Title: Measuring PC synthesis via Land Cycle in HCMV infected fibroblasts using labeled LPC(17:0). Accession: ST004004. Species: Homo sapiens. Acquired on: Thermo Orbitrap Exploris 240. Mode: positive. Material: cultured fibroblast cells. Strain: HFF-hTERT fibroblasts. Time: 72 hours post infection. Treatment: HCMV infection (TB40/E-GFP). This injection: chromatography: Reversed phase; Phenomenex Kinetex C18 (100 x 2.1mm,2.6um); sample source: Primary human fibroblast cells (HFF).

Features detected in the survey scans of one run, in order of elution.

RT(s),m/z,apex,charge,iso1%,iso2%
382,582.207,1.2e5,-,-,-
383,1041.704,1.0e5,-,-,-
383,1263.755,5.2e5,1,74,31
383,1241.773,4.8e5,1,66,29
383,697.525,3.1e5,1,41,-
383,1090.667,1.8e5,1,62,-
383,1072.658,1.5e5,1,57,36
383,313.274,1.2e5,-,-,-
383,1006.667,1.1e5,1,62,-
383,1114.648,9.0e4,-,-,-
384,771.515,7.5e5,1,47,-
384,766.559,5.6e5,1,51,-
384,749.532,4.4e5,1,60,16
384,1183.767,2.4e5,1,62,24
384,793.497,1.9e5,1,56,-
384,1205.749,1.5e5,1,57,-
384,1258.799,1.3e5,1,65,-
385,587.507,3.2e5,1,33,-
385,395.350,2.0e5,-,-,-
385,572.488,1.9e5,1,58,-
385,850.653,9.2e4,-,-,-
385,488.395,2.2e5,1,31,-
385,867.496,1.8e5,1,57,-
385,878.619,1.2e5,1,46,-
385,608.465,1.1e5,1,45,-
385,373.368,1.1e5,-,-,-
385,327.253,8.1e4,-,-,-
385,492.390,8.1e4,-,-,-
386,840.559,8.1e5,1,50,19
386,563.503,7.4e5,1,46,10
386,845.514,5.9e5,1,59,29
386,823.533,4.0e5,1,56,19
386,864.558,3.2e5,1,66,-
386,869.514,2.6e5,1,50,-
386,804.574,2.2e5,1,52,-
386,845.589,1.6e5,1,33,-
386,816.575,1.6e5,-,-,-
386,926.575,1.3e5,1,72,-
386,620.509,1.3e5,-,-,-
386,568.534,1.3e5,1,43,-
386,764.544,1.1e5,-,-,-
386,768.566,9.6e4,-,-,-
386,809.532,1.7e5,1,64,-
386,703.511,1.5e5,-,-,-
386,804.609,1.1e5,-,-,-
386,212.237,9.6e4,-,-,-
387,907.531,6.7e5,1,60,19
387,885.549,3.1e5,1,58,18
387,929.513,1.9e5,1,59,-
387,700.490,8.2e4,-,-,-
388,902.575,1.2e6,1,58,19
388,625.520,3.6e5,1,45,-
388,1195.767,1.4e5,1,74,-
388,683.538,4.8e5,1,47,9
388,702.508,4.0e5,-,-,-
388,578.499,1.9e5,1,46,-
388,624.520,1.8e5,-,-,-
388,731.521,1.4e5,1,53,-
388,433.331,1.3e5,1,29,-
388,534.452,1.3e5,-,-,-
388,399.383,1.0e5,-,-,-
388,1217.749,8.5e4,-,-,-
389,339.289,8.3e5,1,25,-
389,695.538,3.6e5,1,47,-
389,819.512,3.4e5,1,51,-
389,437.360,2.4e5,1,22,-
389,421.365,1.5e5,-,-,-
389,759.514,1.2e5,-,-,-
389,524.467,1.0e5,-,-,-
389,494.408,9.7e4,-,-,-
389,806.554,9.2e4,-,-,-
389,754.561,8.2e4,1,75,-
390,775.548,8.1e5,1,52,16
390,690.507,6.6e5,1,50,-
390,554.514,2.6e5,1,39,-
390,723.540,2.4e5,1,50,-
390,755.595,1.9e5,1,67,-
390,397.368,1.7e5,-,-,-
390,415.378,1.7e5,-,-,-
390,432.405,1.1e5,-,-,-
390,738.564,1.1e5,-,-,-
390,662.513,9.2e4,-,-,-
390,813.499,8.0e4,1,69,-
390,708.553,1.2e5,-,-,-
391,887.499,1.7e5,1,69,-
391,751.568,8.7e4,-,-,-
391,427.173,8.0e4,-,-,-
391,849.549,9.6e5,1,63,20
391,1026.693,7.1e5,1,56,24
391,1265.771,5.6e5,1,82,32
391,1048.675,5.3e5,1,61,22
391,871.605,4.4e5,1,51,17
391,893.513,4.0e5,1,56,-
391,876.562,3.6e5,-,-,-
391,594.550,2.4e5,1,41,-
391,950.669,1.5e5,1,71,-
391,641.591,1.1e5,-,-,-
391,933.547,9.1e4,-,-,-
391,568.457,9.1e4,-,-,-
391,955.484,8.4e4,-,-,-
